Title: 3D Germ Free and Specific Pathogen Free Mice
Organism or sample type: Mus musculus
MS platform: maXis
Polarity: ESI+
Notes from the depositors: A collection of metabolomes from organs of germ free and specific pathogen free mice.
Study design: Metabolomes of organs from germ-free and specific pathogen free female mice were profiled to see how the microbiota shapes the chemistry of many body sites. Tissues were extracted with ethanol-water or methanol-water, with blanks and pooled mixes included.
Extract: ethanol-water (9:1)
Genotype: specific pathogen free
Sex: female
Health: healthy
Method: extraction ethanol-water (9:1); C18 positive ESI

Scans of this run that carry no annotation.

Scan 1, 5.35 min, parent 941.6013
mz 381.318 intensity 18
mz 399.323 intensity 40
mz 417.341 intensity 35
mz 431.270 intensity 16
mz 479.281 intensity 34
mz 480.283 intensity 22
mz 497.291 intensity 100
mz 498.295 intensity 38
mz 515.303 intensity 18
mz 533.313 intensity 20

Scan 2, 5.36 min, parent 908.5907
mz 355.260 intensity 14
mz 373.270 intensity 18
mz 374.272 intensity 17
mz 431.276 intensity 18
mz 464.282 intensity 100
mz 465.287 intensity 19
mz 482.294 intensity 35
mz 483.299 intensity 15
mz 500.304 intensity 41
mz 517.202 intensity 13

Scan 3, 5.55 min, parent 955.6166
mz 355.263 intensity 24
mz 373.274 intensity 48
mz 395.327 intensity 34
mz 413.341 intensity 100
mz 414.343 intensity 26
mz 431.351 intensity 32
mz 493.298 intensity 70
mz 494.300 intensity 20
mz 511.308 intensity 69
mz 512.313 intensity 42

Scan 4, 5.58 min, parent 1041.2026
mz 373.274 intensity 25
mz 632.411 intensity 100
mz 632.912 intensity 76
mz 633.414 intensity 33
mz 817.581 intensity 51
mz 818.585 intensity 42
mz 836.554 intensity 22
mz 837.559 intensity 23
mz 855.529 intensity 44
mz 856.529 intensity 33

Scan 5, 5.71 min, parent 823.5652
mz 201.124 intensity 7
mz 384.194 intensity 9
mz 429.256 intensity 7
mz 431.276 intensity 100
mz 432.283 intensity 18
mz 433.289 intensity 9
mz 449.261 intensity 8
mz 467.300 intensity 10
mz 554.808 intensity 7
mz 820.463 intensity 8

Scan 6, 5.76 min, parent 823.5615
mz 131.078 intensity 11
mz 323.272 intensity 10
mz 357.277 intensity 12
mz 359.279 intensity 11
mz 429.267 intensity 16
mz 431.275 intensity 100
mz 432.280 intensity 18
mz 449.246 intensity 19
mz 449.282 intensity 20
mz 579.881 intensity 11

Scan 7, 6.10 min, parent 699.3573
mz 74.943 intensity 11
mz 107.083 intensity 12
mz 191.030 intensity 14
mz 279.167 intensity 13
mz 286.232 intensity 14
mz 291.214 intensity 12
mz 333.181 intensity 18
mz 336.053 intensity 11
mz 437.192 intensity 19
mz 699.351 intensity 100

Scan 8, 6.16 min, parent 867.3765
mz 183.108 intensity 7
mz 203.103 intensity 13
mz 336.264 intensity 9
mz 437.196 intensity 7
mz 453.167 intensity 100
mz 454.172 intensity 21
mz 455.172 intensity 9
mz 464.148 intensity 8
mz 768.481 intensity 7
mz 814.337 intensity 7

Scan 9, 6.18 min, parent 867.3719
mz 130.106 intensity 7
mz 184.072 intensity 7
mz 316.221 intensity 7
mz 437.187 intensity 15
mz 438.195 intensity 7
mz 453.167 intensity 100
mz 454.104 intensity 8
mz 454.168 intensity 30
mz 455.165 intensity 20
mz 456.174 intensity 9

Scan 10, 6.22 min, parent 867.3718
mz 140.965 intensity 3
mz 244.101 intensity 4
mz 335.253 intensity 5
mz 437.193 intensity 6
mz 453.168 intensity 100
mz 453.221 intensity 6
mz 454.171 intensity 31
mz 455.165 intensity 21
mz 495.149 intensity 3
mz 542.331 intensity 3

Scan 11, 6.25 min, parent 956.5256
mz 130.068 intensity 5
mz 184.072 intensity 31
mz 359.255 intensity 6
mz 505.224 intensity 8
mz 540.301 intensity 7
mz 542.321 intensity 34
mz 543.325 intensity 13
mz 564.306 intensity 100
mz 565.311 intensity 28
mz 566.319 intensity 9

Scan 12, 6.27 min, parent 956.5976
mz 184.075 intensity 4
mz 209.078 intensity 3
mz 357.275 intensity 5
mz 505.230 intensity 15
mz 506.240 intensity 8
mz 542.330 intensity 8
mz 543.325 intensity 5
mz 564.305 intensity 100
mz 565.308 intensity 32
mz 566.319 intensity 5

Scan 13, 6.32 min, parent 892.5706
mz 357.280 intensity 7
mz 359.258 intensity 38
mz 360.261 intensity 22
mz 482.270 intensity 13
mz 483.269 intensity 7
mz 497.780 intensity 6
mz 498.257 intensity 11
mz 500.276 intensity 100
mz 501.283 intensity 28
mz 502.280 intensity 11

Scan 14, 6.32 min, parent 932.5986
mz 184.077 intensity 5
mz 185.168 intensity 5
mz 481.232 intensity 7
mz 482.239 intensity 7
mz 540.304 intensity 100
mz 540.394 intensity 5
mz 541.305 intensity 29
mz 542.322 intensity 68
mz 543.328 intensity 19
mz 544.331 intensity 5

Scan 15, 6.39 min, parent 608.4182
mz 165.092 intensity 10
mz 357.278 intensity 100
mz 357.332 intensity 10
mz 358.281 intensity 26
mz 403.770 intensity 11
mz 412.270 intensity 12
mz 412.777 intensity 9
mz 421.276 intensity 10
mz 421.790 intensity 9
mz 449.257 intensity 14

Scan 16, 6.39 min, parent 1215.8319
mz 431.254 intensity 35
mz 432.262 intensity 22
mz 433.241 intensity 6
mz 434.257 intensity 4
mz 819.398 intensity 4
mz 823.536 intensity 100
mz 824.539 intensity 30
mz 825.542 intensity 13
mz 826.539 intensity 4
mz 827.524 intensity 4

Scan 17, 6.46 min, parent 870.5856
mz 199.052 intensity 4
mz 216.059 intensity 5
mz 337.274 intensity 100
mz 338.276 intensity 21
mz 339.279 intensity 9
mz 478.292 intensity 40
mz 479.292 intensity 14
mz 480.293 intensity 3

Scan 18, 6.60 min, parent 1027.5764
mz 184.072 intensity 21
mz 502.295 intensity 24
mz 520.341 intensity 100
mz 521.343 intensity 86
mz 522.346 intensity 39
mz 523.347 intensity 17
mz 524.270 intensity 20
mz 526.293 intensity 67
mz 527.297 intensity 22
mz 545.345 intensity 27

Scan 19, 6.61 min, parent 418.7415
mz 81.071 intensity 48
mz 104.107 intensity 69
mz 184.070 intensity 57
mz 240.099 intensity 60
mz 243.137 intensity 49
mz 280.154 intensity 60
mz 289.157 intensity 46
mz 296.057 intensity 48
mz 319.200 intensity 46
mz 337.203 intensity 100

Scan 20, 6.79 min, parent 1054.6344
mz 104.106 intensity 14
mz 184.077 intensity 32
mz 496.339 intensity 100
mz 497.342 intensity 21
mz 518.325 intensity 27
mz 519.332 intensity 29
mz 519.392 intensity 13
mz 546.356 intensity 55
mz 548.361 intensity 14
mz 871.426 intensity 21

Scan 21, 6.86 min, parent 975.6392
mz 104.106 intensity 11
mz 105.113 intensity 5
mz 184.074 intensity 18
mz 478.327 intensity 5
mz 496.340 intensity 100
mz 496.419 intensity 4
mz 497.342 intensity 36
mz 518.315 intensity 14
mz 522.353 intensity 7
mz 544.333 intensity 4

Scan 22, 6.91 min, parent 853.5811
mz 146.980 intensity 8
mz 400.228 intensity 8
mz 485.261 intensity 20
mz 486.257 intensity 9
mz 525.261 intensity 9
mz 537.391 intensity 15
mz 542.312 intensity 10
mz 544.336 intensity 100
mz 545.340 intensity 15
mz 853.589 intensity 34

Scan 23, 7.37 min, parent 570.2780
mz 140.068 intensity 16
mz 184.074 intensity 33
mz 234.988 intensity 15
mz 341.306 intensity 16
mz 465.235 intensity 100
mz 466.240 intensity 43
mz 477.328 intensity 16
mz 483.244 intensity 42
mz 483.331 intensity 16
mz 527.245 intensity 16

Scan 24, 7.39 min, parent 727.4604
mz 118.092 intensity 12
mz 140.067 intensity 13
mz 184.080 intensity 13
mz 266.292 intensity 14
mz 313.276 intensity 15
mz 382.272 intensity 12
mz 443.270 intensity 13
mz 461.265 intensity 13
mz 566.268 intensity 16
mz 727.460 intensity 100

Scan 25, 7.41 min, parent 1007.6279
mz 341.307 intensity 45
mz 342.306 intensity 9
mz 421.269 intensity 13
mz 464.313 intensity 18
mz 482.324 intensity 100
mz 483.327 intensity 29
mz 524.372 intensity 26
mz 525.376 intensity 13
mz 526.297 intensity 18
mz 527.289 intensity 16

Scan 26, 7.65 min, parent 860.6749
mz 126.877 intensity 7
mz 239.132 intensity 7
mz 346.272 intensity 13
mz 467.334 intensity 9
mz 491.339 intensity 7
mz 531.383 intensity 7
mz 537.393 intensity 100
mz 538.398 intensity 27
mz 539.393 intensity 14
mz 858.210 intensity 7

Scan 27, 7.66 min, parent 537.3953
mz 93.001 intensity 12
mz 104.105 intensity 21
mz 162.966 intensity 13
mz 175.013 intensity 11
mz 183.105 intensity 12
mz 184.078 intensity 24
mz 187.026 intensity 12
mz 258.111 intensity 25
mz 355.324 intensity 13
mz 537.393 intensity 100

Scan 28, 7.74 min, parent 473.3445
mz 52.017 intensity 10
mz 104.110 intensity 12
mz 127.110 intensity 9
mz 175.034 intensity 14
mz 205.031 intensity 12
mz 289.097 intensity 10
mz 321.306 intensity 9
mz 431.022 intensity 10
mz 437.027 intensity 10
mz 473.347 intensity 100

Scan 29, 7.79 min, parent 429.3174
mz 151.078 intensity 4
mz 165.091 intensity 13
mz 165.116 intensity 3
mz 166.096 intensity 4
mz 177.224 intensity 3
mz 233.156 intensity 3
mz 243.138 intensity 3
mz 324.326 intensity 6
mz 413.292 intensity 3
mz 429.318 intensity 100

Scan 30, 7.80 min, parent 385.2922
mz 97.066 intensity 5
mz 107.087 intensity 5
mz 109.104 intensity 4
mz 121.068 intensity 4
mz 121.101 intensity 4
mz 163.105 intensity 4
mz 324.323 intensity 18
mz 325.337 intensity 4
mz 326.335 intensity 4
mz 385.293 intensity 100

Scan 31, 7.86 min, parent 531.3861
mz 120.077 intensity 10
mz 143.015 intensity 12
mz 179.034 intensity 10
mz 280.194 intensity 10
mz 291.228 intensity 11
mz 301.007 intensity 10
mz 341.303 intensity 9
mz 343.223 intensity 10
mz 371.222 intensity 10
mz 531.384 intensity 100

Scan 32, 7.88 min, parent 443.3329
mz 86.097 intensity 14
mz 97.102 intensity 13
mz 215.958 intensity 14
mz 279.158 intensity 19
mz 311.292 intensity 14
mz 313.265 intensity 14
mz 325.314 intensity 13
mz 331.126 intensity 13
mz 385.169 intensity 14
mz 443.336 intensity 100

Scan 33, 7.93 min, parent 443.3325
mz 95.087 intensity 9
mz 128.071 intensity 7
mz 138.054 intensity 6
mz 164.938 intensity 6
mz 208.139 intensity 7
mz 226.140 intensity 7
mz 227.150 intensity 6
mz 387.415 intensity 8
mz 388.974 intensity 7
mz 443.334 intensity 100

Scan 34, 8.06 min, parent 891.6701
mz 305.048 intensity 4
mz 376.327 intensity 5
mz 377.266 intensity 4
mz 386.250 intensity 4
mz 453.278 intensity 4
mz 537.395 intensity 100
mz 538.397 intensity 42
mz 539.398 intensity 16
mz 540.400 intensity 4
mz 599.884 intensity 4

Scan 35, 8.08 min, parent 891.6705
mz 107.967 intensity 7
mz 180.900 intensity 7
mz 202.042 intensity 7
mz 234.790 intensity 9
mz 401.267 intensity 8
mz 519.246 intensity 9
mz 535.326 intensity 8
mz 537.392 intensity 100
mz 538.398 intensity 24
mz 539.404 intensity 13

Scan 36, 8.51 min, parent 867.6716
mz 184.080 intensity 5
mz 326.746 intensity 4
mz 536.128 intensity 5
mz 537.136 intensity 5
mz 537.394 intensity 100
mz 537.634 intensity 4
mz 538.302 intensity 5
mz 538.398 intensity 49
mz 539.392 intensity 22
mz 540.393 intensity 10

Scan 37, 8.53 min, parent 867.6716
mz 169.030 intensity 8
mz 349.258 intensity 7
mz 351.260 intensity 7
mz 355.171 intensity 8
mz 453.251 intensity 7
mz 537.396 intensity 100
mz 538.396 intensity 66
mz 538.509 intensity 7
mz 539.395 intensity 18
mz 808.572 intensity 7

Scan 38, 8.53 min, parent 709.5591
mz 256.981 intensity 7
mz 330.735 intensity 7
mz 351.250 intensity 12
mz 353.265 intensity 100
mz 354.268 intensity 39
mz 379.177 intensity 7
mz 379.282 intensity 87
mz 380.285 intensity 29
mz 678.577 intensity 6
mz 707.347 intensity 10

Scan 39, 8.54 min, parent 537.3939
mz 91.001 intensity 3
mz 104.105 intensity 5
mz 143.010 intensity 3
mz 158.996 intensity 3
mz 209.086 intensity 3
mz 239.144 intensity 3
mz 264.245 intensity 3
mz 280.116 intensity 5
mz 282.278 intensity 3
mz 537.393 intensity 100

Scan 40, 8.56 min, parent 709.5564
mz 349.206 intensity 8
mz 349.271 intensity 9
mz 351.248 intensity 49
mz 352.255 intensity 13
mz 353.265 intensity 86
mz 353.322 intensity 10
mz 354.267 intensity 21
mz 379.281 intensity 100
mz 380.283 intensity 24
mz 380.322 intensity 11

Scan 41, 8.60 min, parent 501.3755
mz 79.053 intensity 7
mz 123.042 intensity 5
mz 149.062 intensity 6
mz 195.064 intensity 9
mz 221.043 intensity 7
mz 258.164 intensity 6
mz 343.203 intensity 5
mz 406.078 intensity 6
mz 425.259 intensity 6
mz 501.374 intensity 100

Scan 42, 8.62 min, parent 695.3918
mz 203.018 intensity 17
mz 241.798 intensity 9
mz 265.080 intensity 10
mz 283.156 intensity 11
mz 291.085 intensity 10
mz 341.019 intensity 10
mz 373.266 intensity 10
mz 389.217 intensity 10
mz 496.260 intensity 10
mz 695.391 intensity 100

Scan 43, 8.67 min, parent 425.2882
mz 112.996 intensity 5
mz 113.098 intensity 3
mz 133.101 intensity 4
mz 146.143 intensity 4
mz 149.032 intensity 4
mz 177.131 intensity 4
mz 206.131 intensity 3
mz 324.327 intensity 5
mz 354.190 intensity 3
mz 425.288 intensity 100

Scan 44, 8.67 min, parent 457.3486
mz 111.090 intensity 14
mz 115.074 intensity 12
mz 118.066 intensity 12
mz 149.113 intensity 13
mz 165.086 intensity 13
mz 167.041 intensity 12
mz 266.136 intensity 13
mz 314.279 intensity 12
mz 413.159 intensity 12
mz 457.348 intensity 100

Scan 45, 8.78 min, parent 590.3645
mz 188.143 intensity 12
mz 216.100 intensity 16
mz 223.100 intensity 16
mz 234.147 intensity 15
mz 235.155 intensity 16
mz 280.152 intensity 28
mz 418.220 intensity 12
mz 530.342 intensity 37
mz 588.353 intensity 14
mz 590.364 intensity 100

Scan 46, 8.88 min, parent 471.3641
mz 159.104 intensity 10
mz 169.036 intensity 11
mz 190.083 intensity 13
mz 196.144 intensity 10
mz 224.149 intensity 10
mz 251.038 intensity 10
mz 268.021 intensity 11
mz 287.104 intensity 10
mz 341.310 intensity 11
mz 471.366 intensity 100

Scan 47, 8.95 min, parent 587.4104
mz 181.085 intensity 19
mz 283.280 intensity 19
mz 335.199 intensity 22
mz 421.257 intensity 63
mz 422.263 intensity 25
mz 528.324 intensity 21
mz 529.321 intensity 23
mz 530.345 intensity 61
mz 585.390 intensity 25
mz 587.410 intensity 100

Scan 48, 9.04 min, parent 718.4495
mz 184.072 intensity 31
mz 275.089 intensity 11
mz 296.759 intensity 10
mz 353.178 intensity 10
mz 358.152 intensity 10
mz 641.352 intensity 11
mz 658.413 intensity 22
mz 659.435 intensity 15
mz 716.434 intensity 14
mz 718.449 intensity 100

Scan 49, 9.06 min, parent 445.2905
mz 123.018 intensity 9
mz 277.102 intensity 14
mz 285.132 intensity 10
mz 333.166 intensity 26
mz 360.223 intensity 14
mz 389.224 intensity 25
mz 400.250 intensity 9
mz 442.345 intensity 19
mz 443.334 intensity 12
mz 445.290 intensity 100

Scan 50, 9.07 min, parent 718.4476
mz 309.144 intensity 12
mz 377.240 intensity 11
mz 378.302 intensity 10
mz 532.363 intensity 9
mz 546.303 intensity 13
mz 606.325 intensity 10
mz 658.424 intensity 16
mz 659.429 intensity 13
mz 716.441 intensity 11
mz 718.447 intensity 100

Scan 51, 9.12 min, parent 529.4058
mz 153.094 intensity 14
mz 162.912 intensity 14
mz 207.094 intensity 14
mz 231.088 intensity 13
mz 265.135 intensity 15
mz 297.091 intensity 13
mz 369.225 intensity 14
mz 389.194 intensity 16
mz 527.405 intensity 17
mz 529.410 intensity 100

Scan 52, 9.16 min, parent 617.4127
mz 129.095 intensity 18
mz 149.121 intensity 16
mz 211.059 intensity 15
mz 293.175 intensity 21
mz 390.340 intensity 15
mz 421.236 intensity 17
mz 446.253 intensity 20
mz 469.359 intensity 18
mz 505.287 intensity 28
mz 617.408 intensity 100

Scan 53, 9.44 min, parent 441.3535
mz 147.081 intensity 12
mz 149.014 intensity 11
mz 207.105 intensity 14
mz 227.093 intensity 11
mz 297.074 intensity 13
mz 299.202 intensity 12
mz 328.193 intensity 13
mz 395.948 intensity 12
mz 439.140 intensity 15
mz 441.352 intensity 100

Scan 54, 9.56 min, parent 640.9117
mz 87.045 intensity 33
mz 211.099 intensity 39
mz 213.108 intensity 46
mz 255.124 intensity 59
mz 582.433 intensity 33
mz 605.067 intensity 36
mz 637.394 intensity 81
mz 639.368 intensity 49
mz 639.403 intensity 35
mz 640.910 intensity 100

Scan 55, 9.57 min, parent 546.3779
mz 183.067 intensity 19
mz 184.074 intensity 13
mz 325.088 intensity 11
mz 432.234 intensity 11
mz 434.251 intensity 18
mz 435.255 intensity 12
mz 543.423 intensity 16
mz 544.357 intensity 23
mz 544.424 intensity 19
mz 546.377 intensity 100

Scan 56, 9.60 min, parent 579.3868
mz 261.230 intensity 9
mz 274.876 intensity 9
mz 278.138 intensity 9
mz 338.338 intensity 10
mz 418.263 intensity 10
mz 534.003 intensity 9
mz 563.467 intensity 9
mz 576.389 intensity 12
mz 577.373 intensity 47
mz 579.388 intensity 100

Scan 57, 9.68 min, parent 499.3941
mz 91.980 intensity 8
mz 95.087 intensity 9
mz 138.051 intensity 7
mz 171.023 intensity 9
mz 193.084 intensity 7
mz 217.092 intensity 7
mz 239.138 intensity 7
mz 281.082 intensity 7
mz 480.815 intensity 8
mz 499.396 intensity 100

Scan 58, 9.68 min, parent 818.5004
mz 184.074 intensity 32
mz 185.075 intensity 18
mz 286.181 intensity 13
mz 591.383 intensity 13
mz 697.549 intensity 13
mz 708.396 intensity 14
mz 757.541 intensity 14
mz 758.469 intensity 24
mz 816.635 intensity 30
mz 818.500 intensity 100

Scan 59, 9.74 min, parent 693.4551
mz 184.072 intensity 10
mz 211.093 intensity 12
mz 213.009 intensity 8
mz 235.134 intensity 9
mz 505.346 intensity 18
mz 561.652 intensity 8
mz 649.402 intensity 10
mz 690.432 intensity 14
mz 691.449 intensity 23
mz 693.457 intensity 100

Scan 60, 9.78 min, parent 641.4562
mz 232.135 intensity 24
mz 234.148 intensity 23
mz 262.141 intensity 59
mz 278.137 intensity 27
mz 280.154 intensity 88
mz 298.164 intensity 43
mz 340.172 intensity 25
mz 477.316 intensity 100
mz 478.318 intensity 49
mz 641.448 intensity 43

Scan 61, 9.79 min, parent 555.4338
mz 190.120 intensity 58
mz 208.131 intensity 37
mz 234.113 intensity 49
mz 236.126 intensity 66
mz 252.122 intensity 53
mz 254.136 intensity 100
mz 303.155 intensity 38
mz 386.231 intensity 33
mz 446.250 intensity 51
mz 498.357 intensity 66

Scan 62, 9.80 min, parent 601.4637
mz 115.083 intensity 14
mz 174.104 intensity 16
mz 276.042 intensity 14
mz 397.285 intensity 23
mz 419.103 intensity 15
mz 505.409 intensity 17
mz 562.362 intensity 17
mz 599.472 intensity 20
mz 599.866 intensity 15
mz 601.464 intensity 100

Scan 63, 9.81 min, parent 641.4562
mz 232.133 intensity 35
mz 234.147 intensity 40
mz 262.141 intensity 49
mz 278.133 intensity 34
mz 280.153 intensity 73
mz 281.160 intensity 34
mz 298.165 intensity 33
mz 477.320 intensity 100
mz 478.321 intensity 38
mz 641.448 intensity 82

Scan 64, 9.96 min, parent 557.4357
mz 95.085 intensity 11
mz 149.062 intensity 10
mz 168.054 intensity 11
mz 222.040 intensity 10
mz 225.069 intensity 10
mz 386.233 intensity 10
mz 387.238 intensity 9
mz 414.267 intensity 10
mz 555.408 intensity 17
mz 557.437 intensity 100

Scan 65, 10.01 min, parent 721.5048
mz 59.050 intensity 17
mz 184.072 intensity 53
mz 495.278 intensity 34
mz 551.330 intensity 35
mz 552.347 intensity 41
mz 579.532 intensity 24
mz 607.386 intensity 24
mz 608.390 intensity 18
mz 663.459 intensity 26
mz 685.434 intensity 100

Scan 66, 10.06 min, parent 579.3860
mz 135.004 intensity 15
mz 173.089 intensity 15
mz 235.210 intensity 15
mz 238.152 intensity 16
mz 243.080 intensity 14
mz 249.063 intensity 15
mz 271.167 intensity 14
mz 371.156 intensity 16
mz 577.369 intensity 43
mz 579.382 intensity 100

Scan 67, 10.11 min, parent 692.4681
mz 211.056 intensity 20
mz 355.253 intensity 22
mz 571.435 intensity 18
mz 610.465 intensity 22
mz 611.458 intensity 27
mz 632.443 intensity 29
mz 633.450 intensity 24
mz 689.512 intensity 46
mz 690.523 intensity 29
mz 692.472 intensity 100

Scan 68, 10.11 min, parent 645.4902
mz 159.116 intensity 8
mz 210.826 intensity 9
mz 225.144 intensity 8
mz 263.137 intensity 9
mz 279.136 intensity 9
mz 281.131 intensity 10
mz 291.234 intensity 8
mz 482.290 intensity 8
mz 587.397 intensity 8
mz 645.489 intensity 100

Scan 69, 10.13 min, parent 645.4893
mz 257.118 intensity 12
mz 258.123 intensity 11
mz 267.149 intensity 11
mz 307.145 intensity 12
mz 361.198 intensity 11
mz 400.725 intensity 12
mz 415.255 intensity 12
mz 423.281 intensity 12
mz 539.275 intensity 14
mz 645.490 intensity 100

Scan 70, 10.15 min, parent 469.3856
mz 107.083 intensity 14
mz 116.055 intensity 14
mz 116.969 intensity 13
mz 147.120 intensity 14
mz 193.087 intensity 25
mz 195.070 intensity 14
mz 208.995 intensity 13
mz 263.242 intensity 13
mz 438.253 intensity 14
mz 469.387 intensity 100

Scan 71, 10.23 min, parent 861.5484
mz 415.174 intensity 69
mz 471.233 intensity 79
mz 527.298 intensity 100
mz 528.304 intensity 31
mz 563.223 intensity 34
mz 581.235 intensity 27
mz 582.246 intensity 29
mz 619.291 intensity 27
mz 731.408 intensity 29
mz 861.553 intensity 24

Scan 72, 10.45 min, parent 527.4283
mz 89.004 intensity 12
mz 123.088 intensity 13
mz 242.850 intensity 12
mz 261.143 intensity 12
mz 280.157 intensity 12
mz 301.169 intensity 15
mz 358.167 intensity 12
mz 376.996 intensity 12
mz 423.302 intensity 16
mz 527.427 intensity 100

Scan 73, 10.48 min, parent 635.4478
mz 149.021 intensity 15
mz 177.015 intensity 16
mz 409.173 intensity 19
mz 490.273 intensity 16
mz 518.295 intensity 15
mz 521.315 intensity 21
mz 522.308 intensity 16
mz 523.325 intensity 35
mz 633.436 intensity 67
mz 635.448 intensity 100

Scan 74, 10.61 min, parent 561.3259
mz 107.965 intensity 25
mz 147.115 intensity 27
mz 184.895 intensity 21
mz 286.838 intensity 25
mz 334.052 intensity 19
mz 346.878 intensity 20
mz 515.877 intensity 22
mz 559.394 intensity 62
mz 559.515 intensity 39
mz 561.324 intensity 100

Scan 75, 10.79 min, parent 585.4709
mz 97.106 intensity 11
mz 129.079 intensity 11
mz 195.121 intensity 10
mz 281.289 intensity 17
mz 343.135 intensity 10
mz 371.169 intensity 11
mz 398.211 intensity 11
mz 529.819 intensity 12
mz 573.040 intensity 11
mz 585.473 intensity 100

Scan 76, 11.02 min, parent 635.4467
mz 278.917 intensity 12
mz 331.183 intensity 17
mz 407.033 intensity 13
mz 521.304 intensity 14
mz 522.323 intensity 13
mz 523.315 intensity 20
mz 525.330 intensity 12
mz 633.437 intensity 38
mz 633.556 intensity 16
mz 635.451 intensity 100

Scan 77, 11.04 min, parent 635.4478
mz 133.091 intensity 8
mz 282.287 intensity 8
mz 311.302 intensity 7
mz 521.298 intensity 14
mz 523.322 intensity 10
mz 573.533 intensity 8
mz 622.667 intensity 8
mz 633.430 intensity 41
mz 633.499 intensity 10
mz 635.443 intensity 100

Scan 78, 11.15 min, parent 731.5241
mz 87.044 intensity 44
mz 166.130 intensity 52
mz 244.865 intensity 51
mz 291.023 intensity 44
mz 330.157 intensity 44
mz 427.845 intensity 42
mz 497.396 intensity 42
mz 675.471 intensity 61
mz 728.506 intensity 58
mz 731.528 intensity 100

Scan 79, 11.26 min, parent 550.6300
mz 125.037 intensity 11
mz 169.046 intensity 12
mz 184.982 intensity 14
mz 256.915 intensity 11
mz 263.194 intensity 13
mz 457.542 intensity 13
mz 469.267 intensity 11
mz 506.852 intensity 21
mz 548.252 intensity 12
mz 550.624 intensity 100

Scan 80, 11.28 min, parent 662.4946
mz 87.044 intensity 16
mz 233.172 intensity 14
mz 289.131 intensity 14
mz 329.074 intensity 14
mz 417.100 intensity 14
mz 473.149 intensity 14
mz 497.258 intensity 17
mz 551.316 intensity 17
mz 552.337 intensity 15
mz 662.499 intensity 100

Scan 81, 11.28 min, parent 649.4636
mz 167.069 intensity 28
mz 193.048 intensity 30
mz 211.071 intensity 32
mz 304.151 intensity 28
mz 378.797 intensity 24
mz 490.360 intensity 28
mz 535.320 intensity 27
mz 646.423 intensity 26
mz 647.440 intensity 96
mz 649.460 intensity 100

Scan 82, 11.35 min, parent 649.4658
mz 205.154 intensity 8
mz 213.078 intensity 27
mz 425.218 intensity 7
mz 477.317 intensity 11
mz 535.322 intensity 9
mz 537.333 intensity 12
mz 589.441 intensity 13
mz 590.450 intensity 12
mz 647.448 intensity 38
mz 649.466 intensity 100

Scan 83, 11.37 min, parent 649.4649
mz 177.054 intensity 11
mz 195.066 intensity 19
mz 213.075 intensity 41
mz 231.091 intensity 12
mz 423.200 intensity 14
mz 535.326 intensity 15
mz 538.345 intensity 10
mz 589.447 intensity 24
mz 647.447 intensity 39
mz 649.463 intensity 100

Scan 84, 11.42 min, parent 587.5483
mz 142.940 intensity 17
mz 148.985 intensity 15
mz 157.124 intensity 23
mz 243.933 intensity 17
mz 275.093 intensity 14
mz 287.124 intensity 15
mz 317.105 intensity 16
mz 321.129 intensity 15
mz 330.277 intensity 16
mz 587.547 intensity 100

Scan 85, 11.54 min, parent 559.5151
mz 117.089 intensity 12
mz 133.086 intensity 12
mz 157.121 intensity 12
mz 168.039 intensity 11
mz 199.866 intensity 14
mz 337.164 intensity 12
mz 514.472 intensity 12
mz 557.426 intensity 23
mz 557.497 intensity 15
mz 559.513 intensity 100

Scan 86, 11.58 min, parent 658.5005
mz 121.033 intensity 13
mz 191.071 intensity 13
mz 371.157 intensity 11
mz 396.843 intensity 12
mz 432.232 intensity 17
mz 544.360 intensity 21
mz 546.378 intensity 23
mz 601.446 intensity 11
mz 656.484 intensity 72
mz 658.500 intensity 100

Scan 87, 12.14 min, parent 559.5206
mz 87.094 intensity 17
mz 121.993 intensity 18
mz 176.062 intensity 15
mz 216.922 intensity 26
mz 280.171 intensity 20
mz 313.002 intensity 15
mz 335.273 intensity 20
mz 438.266 intensity 14
mz 442.074 intensity 15
mz 559.513 intensity 100

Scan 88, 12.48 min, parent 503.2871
mz 180.071 intensity 17
mz 193.019 intensity 15
mz 241.108 intensity 15
mz 252.880 intensity 16
mz 263.179 intensity 17
mz 281.141 intensity 17
mz 335.847 intensity 15
mz 445.397 intensity 15
mz 457.281 intensity 34
mz 503.281 intensity 100

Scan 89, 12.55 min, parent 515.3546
mz 132.110 intensity 20
mz 180.960 intensity 21
mz 205.014 intensity 22
mz 220.220 intensity 21
mz 244.897 intensity 22
mz 298.904 intensity 20
mz 426.791 intensity 19
mz 454.490 intensity 19
mz 513.422 intensity 21
mz 515.358 intensity 100

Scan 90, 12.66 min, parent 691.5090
mz 158.961 intensity 24
mz 313.195 intensity 14
mz 335.106 intensity 20
mz 335.764 intensity 15
mz 357.159 intensity 14
mz 579.381 intensity 17
mz 580.388 intensity 14
mz 689.438 intensity 18
mz 689.497 intensity 48
mz 691.509 intensity 100

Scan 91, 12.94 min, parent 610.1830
mz 149.047 intensity 19
mz 167.053 intensity 21
mz 221.085 intensity 25
mz 239.094 intensity 43
mz 266.994 intensity 25
mz 285.007 intensity 31
mz 299.062 intensity 32
mz 355.070 intensity 100
mz 356.070 intensity 28
mz 357.066 intensity 17

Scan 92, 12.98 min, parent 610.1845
mz 149.045 intensity 45
mz 167.054 intensity 31
mz 221.083 intensity 48
mz 239.094 intensity 64
mz 285.011 intensity 45
mz 299.061 intensity 48
mz 300.062 intensity 38
mz 355.069 intensity 100
mz 356.070 intensity 59
mz 357.066 intensity 32

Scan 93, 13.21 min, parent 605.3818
mz 158.961 intensity 8
mz 200.951 intensity 22
mz 239.984 intensity 9
mz 285.123 intensity 9
mz 310.930 intensity 9
mz 537.394 intensity 100
mz 538.398 intensity 35
mz 539.397 intensity 11
mz 540.397 intensity 11
mz 603.407 intensity 8

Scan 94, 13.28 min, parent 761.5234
mz 124.037 intensity 32
mz 149.942 intensity 14
mz 184.075 intensity 78
mz 185.077 intensity 28
mz 235.158 intensity 15
mz 247.116 intensity 100
mz 248.119 intensity 22
mz 537.393 intensity 17
mz 581.716 intensity 14
mz 678.151 intensity 14

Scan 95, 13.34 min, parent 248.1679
mz 83.062 intensity 12
mz 107.061 intensity 36
mz 124.086 intensity 100
mz 125.088 intensity 13
mz 145.960 intensity 12
mz 148.085 intensity 43
mz 165.113 intensity 13
mz 189.112 intensity 16
mz 199.841 intensity 12
mz 206.116 intensity 12
